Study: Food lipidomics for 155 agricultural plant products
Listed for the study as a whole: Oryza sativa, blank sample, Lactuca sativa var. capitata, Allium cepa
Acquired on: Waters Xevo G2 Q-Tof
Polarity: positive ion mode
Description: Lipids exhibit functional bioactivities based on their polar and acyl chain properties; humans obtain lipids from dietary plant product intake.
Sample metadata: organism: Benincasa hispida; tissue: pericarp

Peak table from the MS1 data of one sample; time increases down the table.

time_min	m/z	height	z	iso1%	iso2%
8.97	734.673	4.0e2	-	-	-
8.97	865.809	3.8e2	-	-	-
8.97	943.849	1.2e3	-	-	-
8.97	878.825	6.1e2	1	76	-
8.98	872.568	8.4e2	-	-	-
8.98	207.159	6.6e2	-	-	-
8.98	129.100	6.4e2	-	-	-
8.98	536.434	3.7e2	-	-	-
8.98	713.492	3.5e2	-	-	-
8.98	919.859	5.9e2	-	-	-
8.98	907.768	5.7e2	-	-	-
8.98	301.220	5.6e2	-	-	-
8.98	198.158	3.3e2	-	-	-
8.98	692.616	9.3e2	-	-	-
8.98	880.823	8.1e2	-	-	-
8.98	992.889	5.0e2	-	-	-
8.98	919.814	4.8e2	-	-	-
8.98	839.764	4.0e2	-	-	-
8.99	409.382	1.1e3	-	-	-
8.99	719.653	9.7e2	-	-	-
8.99	864.795	5.8e2	-	-	-
8.99	111.091	5.5e2	-	-	-
8.99	424.400	4.4e2	-	-	-
8.99	852.790	4.0e2	-	-	-
8.99	156.112	3.4e2	-	-	-
8.99	183.153	8.8e2	-	-	-
8.99	690.511	8.3e2	-	-	-
8.99	824.754	4.8e2	-	-	-
8.99	305.217	4.3e2	-	-	-
8.99	866.804	3.6e2	-	-	-
9.00	839.800	5.2e2	-	-	-
9.00	219.170	4.4e2	-	-	-
9.00	873.560	3.3e2	-	-	-
9.00	139.125	5.6e2	-	-	-
9.00	694.651	5.2e2	-	-	-
9.00	930.869	4.4e2	-	-	-
9.01	155.117	1.3e3	-	-	-
9.01	675.598	9.4e2	-	-	-
9.01	720.672	4.2e2	-	-	-
9.01	880.805	3.8e2	-	-	-
9.01	710.477	3.7e2	-	-	-
9.01	734.677	8.2e2	-	-	-
9.01	691.513	5.0e2	-	-	-
9.01	397.379	4.7e2	-	-	-
9.01	760.693	4.6e2	-	-	-
9.02	690.494	1.0e3	-	-	-
9.02	450.358	6.2e2	-	-	-
9.02	735.689	3.9e2	1	33	-
9.02	838.779	1.1e3	-	-	-
9.02	832.790	8.4e2	-	-	-
9.02	149.026	7.7e2	-	-	-
9.02	676.610	6.2e2	-	-	-
9.02	930.849	5.0e2	-	-	-
9.02	758.555	4.8e2	-	-	-
9.02	392.286	9.2e2	-	-	-
9.02	712.477	6.5e2	-	-	-
9.02	952.823	4.7e2	1	62	-
9.02	865.821	3.3e2	-	-	-
9.03	872.573	7.5e2	-	-	-
9.03	427.378	5.8e2	-	-	-
9.03	158.151	3.4e2	-	-	-
9.03	171.154	3.5e2	-	-	-
9.04	199.176	7.9e2	-	-	-
9.04	719.651	7.2e2	-	-	-
9.04	155.119	7.1e2	-	-	-
9.04	918.839	6.8e2	-	-	-
9.04	536.435	4.5e2	-	-	-
9.04	851.792	3.6e2	-	-	-
9.04	188.958	1.0e3	-	-	-
9.04	839.786	7.4e2	-	-	-
9.04	893.532	3.8e2	-	-	-
9.05	423.398	1.3e3	1	27	-
9.05	338.341	4.2e2	-	-	-
9.05	114.090	9.1e2	-	-	-
9.05	279.154	4.3e2	-	-	-
9.05	184.161	4.0e2	-	-	-
9.05	142.126	4.0e2	-	-	-
9.06	832.779	9.6e2	-	-	-
9.06	877.818	7.6e2	-	-	-
9.06	449.335	4.4e2	-	-	-
9.06	149.023	9.1e2	-	-	-
9.06	251.189	3.6e2	-	-	-
9.06	1022.866	5.4e2	-	-	-
9.06	397.374	3.9e2	-	-	-
9.07	695.465	4.8e2	-	-	-
9.07	207.156	3.8e2	-	-	-
9.07	864.804	1.0e3	-	-	-
9.07	712.484	4.7e2	1	67	-
9.07	865.795	4.6e2	-	-	-
9.07	852.810	4.0e2	-	-	-
9.07	825.775	3.4e2	-	-	-
9.08	831.767	6.8e2	-	-	-
9.08	171.151	5.3e2	-	-	-
9.08	436.339	3.3e2	-	-	-
9.09	1023.893	7.9e2	1	35	-
9.09	718.647	6.5e2	-	-	-
9.09	953.842	4.4e2	-	-	-
9.09	906.823	3.3e2	-	-	-
9.09	905.833	5.0e2	-	-	-
9.09	768.708	3.9e2	-	-	-
9.09	866.820	3.7e2	-	-	-
9.09	1021.825	3.6e2	-	-	-
9.10	864.789	9.6e2	-	-	-
9.10	183.149	7.9e2	-	-	-
9.10	142.121	5.3e2	-	-	-
9.10	904.834	3.8e2	-	-	-
9.10	158.153	3.5e2	-	-	-
9.10	706.654	9.0e2	1	56	-
9.10	688.486	7.9e2	-	-	-
9.10	810.757	3.4e2	-	-	-
9.10	850.782	3.3e2	1	66	-
9.10	782.741	4.4e2	-	-	-
9.10	1064.900	4.3e2	-	-	-
9.10	865.805	3.4e2	-	-	-
9.11	188.954	1.1e3	-	-	-
9.11	207.159	4.8e2	-	-	-
9.11	139.125	4.5e2	-	-	-
9.11	690.499	7.6e2	-	-	-
9.11	706.639	6.1e2	-	-	-
9.12	536.450	6.6e2	-	-	-
9.12	741.702	6.2e2	-	-	-
9.12	1064.937	5.0e2	-	-	-
9.12	871.570	9.2e2	-	-	-
9.12	183.147	8.4e2	-	-	-
9.12	147.934	7.8e2	-	-	-
9.12	151.124	7.6e2	-	-	-
9.12	392.286	7.1e2	-	-	-
9.12	903.810	5.0e2	-	-	-
9.13	714.673	7.5e2	1	37	-
9.13	741.745	4.8e2	-	-	-
9.13	695.457	4.2e2	-	-	-
9.13	748.685	3.7e2	-	-	-
9.13	409.385	1.1e3	-	-	-
9.13	188.958	1.1e3	-	-	-
9.13	1023.909	1.1e3	-	-	-
9.13	690.508	7.4e2	-	-	-
9.13	748.697	4.4e2	-	-	-
9.13	892.804	3.6e2	-	-	-
9.14	758.557	3.5e2	-	-	-
9.14	142.119	3.8e2	-	-	-
9.14	125.106	5.9e2	-	-	-
9.15	171.149	7.4e2	-	-	-
9.15	410.387	6.7e2	-	-	-
9.15	707.665	5.7e2	-	-	-
9.15	928.821	4.3e2	-	-	-
9.15	756.708	4.2e2	-	-	-
9.15	756.550	3.8e2	-	-	-
9.16	714.515	6.9e2	-	-	-
9.16	929.833	5.1e2	-	-	-
9.16	688.510	4.2e2	-	-	-
9.16	171.140	6.6e2	-	-	-
9.16	707.637	5.9e2	-	-	-
9.16	688.489	5.2e2	-	-	-
9.16	865.805	4.4e2	-	-	-
9.16	301.222	3.8e2	-	-	-
9.17	190.958	1.2e3	-	-	-
9.17	427.378	7.4e2	-	-	-
9.17	879.812	3.5e2	-	-	-
9.17	970.866	4.0e2	-	-	-
9.17	129.105	3.6e2	-	-	-
9.18	694.655	3.7e2	-	-	-
9.18	928.832	4.8e2	-	-	-
9.18	279.159	4.2e2	-	-	-
9.18	395.369	1.3e3	-	-	-
9.18	690.517	6.9e2	-	-	-
9.18	706.638	5.9e2	-	-	-
9.18	871.551	5.2e2	-	-	-
9.18	689.500	3.5e2	-	-	-
9.19	714.504	9.7e2	-	-	-
9.19	694.637	7.8e2	-	-	-
9.19	301.215	5.7e2	-	-	-
9.19	893.518	3.7e2	-	-	-
9.19	137.106	3.4e2	-	-	-
9.19	722.670	4.5e2	-	-	-
9.19	736.763	3.8e2	-	-	-
9.20	870.787	7.1e2	-	-	-
9.20	676.607	6.9e2	-	-	-
9.20	979.891	4.7e2	-	-	-
9.20	301.218	4.7e2	-	-	-
9.20	410.377	4.3e2	-	-	-
9.20	780.551	3.6e2	-	-	-
9.20	713.488	3.4e2	-	-	-
9.20	978.858	7.2e2	-	-	-
9.20	708.668	3.6e2	-	-	-
9.21	993.828	4.2e2	-	-	-
9.21	796.738	3.7e2	-	-	-
9.21	811.756	3.5e2	-	-	-
9.21	827.595	5.6e2	-	-	-
9.21	114.090	5.2e2	-	-	-
9.21	979.841	3.3e2	-	-	-
9.22	675.610	1.3e3	-	-	-
9.22	742.700	1.0e3	-	-	-
9.22	743.722	4.2e2	-	-	-
9.22	828.797	4.2e2	-	-	-
9.22	891.805	4.0e2	-	-	-
9.22	125.105	3.4e2	-	-	-
9.22	183.147	8.8e2	-	-	-
9.22	735.685	7.1e2	-	-	-
9.22	392.290	5.6e2	-	-	-
9.22	890.820	4.9e2	-	-	-
9.22	139.127	3.8e2	-	-	-
9.22	756.535	3.6e2	-	-	-
9.22	676.613	1.1e3	-	-	-
9.22	871.573	9.8e2	-	-	-
9.22	712.484	8.8e2	-	-	-
9.22	1368.253	5.7e2	1	46	-
9.22	871.793	4.1e2	-	-	-
9.22	151.120	3.6e2	-	-	-
9.23	836.746	7.0e2	-	-	-
9.23	827.573	4.4e2	-	-	-
9.23	199.172	4.4e2	-	-	-
9.23	829.587	4.1e2	-	-	-
9.23	742.723	9.7e2	-	-	-
9.23	768.750	6.6e2	-	-	-
9.23	697.492	3.4e2	-	-	-
9.24	690.507	9.2e2	-	-	-
9.24	171.150	6.2e2	-	-	-
9.24	1291.405	5.6e2	-	-	-
9.24	994.848	5.5e2	-	-	-
9.24	733.652	5.3e2	-	-	-
9.24	697.595	3.8e2	-	-	-
9.25	758.567	4.8e2	-	-	-
9.25	754.717	4.2e2	-	-	-
9.25	207.161	3.6e2	-	-	-
9.25	734.686	8.1e2	-	-	-
9.25	688.492	6.0e2	-	-	-
9.25	1020.900	4.2e2	-	-	-
9.26	852.804	1.1e3	1	86	-
9.26	783.771	7.1e2	-	-	-
9.26	713.497	4.8e2	-	-	-
9.26	155.117	5.6e2	-	-	-
9.26	735.671	3.8e2	-	-	-
9.26	850.789	3.6e2	-	-	-
9.27	301.219	5.6e2	-	-	-
9.27	747.595	3.8e2	-	-	-
9.27	894.846	3.7e2	-	-	-
9.27	188.961	7.3e2	-	-	-
9.27	156.139	5.1e2	-	-	-
9.27	1292.398	3.4e2	1	54	-
9.28	872.571	7.7e2	-	-	-
9.28	766.730	3.6e2	-	-	-
9.28	995.863	3.5e2	-	-	-
9.29	111.093	6.4e2	-	-	-
9.29	114.094	5.4e2	-	-	-
9.29	1034.886	8.1e2	1	56	-
9.29	738.700	7.3e2	1	55	-
9.29	139.122	5.8e2	-	-	-
9.29	713.488	3.8e2	-	-	-
9.30	165.135	6.9e2	-	-	-
9.30	676.605	5.7e2	-	-	-
9.30	279.160	5.5e2	-	-	-
9.30	892.536	4.4e2	-	-	-
9.30	1035.902	3.9e2	-	-	-
9.31	409.387	3.4e2	-	-	-
9.31	114.091	3.4e2	-	-	-
9.31	811.757	3.4e2	-	-	-
9.31	450.356	4.8e2	-	-	-
9.31	1034.849	4.3e2	-	-	-
9.31	610.657	3.5e2	-	-	-
9.31	1034.876	1.1e3	-	-	-
9.31	893.539	4.7e2	-	-	-
9.31	395.376	4.1e2	-	-	-
9.32	155.116	9.6e2	-	-	-
9.32	995.843	3.8e2	-	-	-
9.32	850.788	3.7e2	-	-	-
9.32	171.149	6.5e2	-	-	-
9.32	1033.859	4.9e2	-	-	-
9.32	155.107	3.6e2	-	-	-
9.33	955.871	5.3e2	-	-	-
9.33	125.106	4.7e2	-	-	-
9.33	689.511	3.4e2	-	-	-
9.33	742.714	8.7e2	-	-	-
9.33	219.174	3.5e2	-	-	-
9.33	995.883	3.3e2	-	-	-
9.34	688.493	8.7e2	-	-	-
9.34	853.821	6.8e2	-	-	-
9.34	920.861	6.7e2	-	-	-
9.34	996.888	5.7e2	-	-	-
9.34	769.755	3.8e2	-	-	-
9.34	695.458	3.8e2	-	-	-
9.34	1035.877	3.7e2	-	-	-
9.34	784.752	3.6e2	-	-	-
9.34	111.096	3.7e2	-	-	-
9.34	429.375	3.3e2	-	-	-
9.35	994.875	6.6e2	-	-	-
9.35	768.735	5.2e2	-	-	-
9.35	735.692	5.2e2	-	-	-
9.35	919.853	4.1e2	-	-	-
9.35	190.958	1.2e3	-	-	-
9.35	139.123	8.3e2	-	-	-
9.35	167.033	6.9e2	-	-	-
9.35	955.853	6.5e2	-	-	-
9.35	690.506	9.8e2	-	-	-
9.35	714.514	7.6e2	-	-	-
9.35	183.153	6.5e2	-	-	-
9.35	301.212	4.2e2	-	-	-
9.36	427.379	6.7e2	-	-	-
9.36	907.841	4.2e2	-	-	-
9.36	671.461	4.0e2	-	-	-
9.36	565.557	5.6e2	-	-	-
9.36	994.835	5.6e2	-	-	-
9.36	536.435	4.0e2	-	-	-
9.36	831.720	3.9e2	-	-	-
9.37	695.659	1.3e3	-	-	-
9.37	783.743	4.0e2	-	-	-
9.37	151.124	6.7e2	-	-	-
9.37	754.736	3.7e2	-	-	-
9.38	409.391	5.7e2	-	-	-
9.38	156.138	4.6e2	-	-	-
9.38	993.870	8.8e2	-	-	-
9.38	866.824	6.4e2	-	-	-
9.38	824.742	4.4e2	-	-	-
9.38	691.522	4.3e2	-	-	-
9.38	158.156	3.9e2	-	-	-
9.39	149.024	1.1e3	-	-	-
9.39	736.684	7.2e2	-	-	-
9.39	880.823	4.2e2	-	-	-
9.39	819.785	4.2e2	-	-	-
9.39	419.314	3.5e2	-	-	-
9.39	717.450	3.3e2	-	-	-
9.39	690.522	9.1e2	-	-	-
9.39	398.389	5.1e2	-	-	-
9.40	712.483	7.8e2	-	-	-
9.40	783.506	5.0e2	-	-	-
9.40	151.119	4.1e2	-	-	-
9.40	545.512	3.6e2	-	-	-
9.40	690.496	7.8e2	-	-	-
9.40	714.504	6.1e2	1	65	-
9.40	783.759	5.9e2	-	-	-
9.40	931.851	4.5e2	-	-	-
9.41	737.698	6.2e2	-	-	-
9.41	758.568	6.0e2	-	-	-
9.41	818.777	8.3e2	-	-	-
9.41	114.092	6.9e2	-	-	-
9.41	155.120	6.5e2	-	-	-
9.41	993.836	6.3e2	-	-	-
9.41	279.160	5.6e2	-	-	-
9.41	736.712	5.3e2	-	-	-
9.41	545.503	3.8e2	-	-	-
9.41	867.810	3.3e2	-	-	-
9.42	819.769	5.9e2	-	-	-
9.42	946.898	5.5e2	-	-	-
9.42	575.516	3.3e2	-	-	-
9.42	125.109	5.5e2	-	-	-
9.42	111.093	4.4e2	-	-	-
9.42	824.761	3.4e2	-	-	-
9.43	301.220	7.6e2	-	-	-
9.43	945.874	6.7e2	-	-	-
9.43	930.852	4.4e2	-	-	-
9.43	392.291	6.5e2	-	-	-
9.43	893.539	5.7e2	-	-	-
9.43	885.799	5.6e2	-	-	-
9.43	758.591	4.0e2	-	-	-
9.43	217.108	3.9e2	-	-	-
9.43	716.507	3.6e2	-	-	-
9.44	714.519	8.4e2	-	-	-
9.44	871.551	5.5e2	-	-	-
9.44	171.156	3.3e2	-	-	-
9.44	690.509	1.0e3	-	-	-
9.45	428.378	5.8e2	-	-	-
9.45	184.150	4.3e2	-	-	-
9.45	678.627	3.3e2	-	-	-
9.45	207.157	8.6e2	-	-	-
9.46	740.719	1.3e3	-	-	-
9.46	427.387	3.6e2	-	-	-
9.46	819.784	3.3e2	-	-	-
9.47	188.961	8.1e2	-	-	-
9.47	712.493	7.5e2	-	-	-
9.47	689.498	5.9e2	-	-	-
9.47	392.286	6.3e2	-	-	-
9.48	183.148	7.5e2	-	-	-
9.48	758.567	6.0e2	-	-	-
9.48	125.109	5.6e2	-	-	-
9.48	810.771	3.8e2	-	-	-
9.48	170.151	3.4e2	-	-	-
9.49	714.496	7.0e2	1	40	-
9.49	114.088	6.5e2	-	-	-
9.49	677.620	4.8e2	-	-	-
9.49	165.140	4.1e2	-	-	-
9.49	151.096	3.8e2	-	-	-
9.49	871.570	1.1e3	-	-	-
9.49	183.149	9.5e2	-	-	-
9.49	690.500	7.9e2	-	-	-
9.49	866.823	3.9e2	-	-	-
9.50	111.092	4.6e2	-	-	-
9.50	713.512	3.3e2	-	-	-
9.50	151.124	6.5e2	-	-	-
9.51	824.765	5.5e2	-	-	-
9.51	691.508	4.2e2	1	24	-
9.51	753.714	3.5e2	-	-	-
9.51	450.347	3.5e2	-	-	-
9.51	427.380	8.1e2	-	-	-
9.51	155.118	6.6e2	-	-	-
9.51	830.779	4.4e2	1	49	-
9.51	872.579	5.2e2	-	-	-
9.52	866.790	3.6e2	-	-	-
9.52	690.508	7.9e2	-	-	-
9.52	139.124	6.5e2	-	-	-
9.52	158.156	3.9e2	-	-	-
9.52	860.816	3.4e2	-	-	-
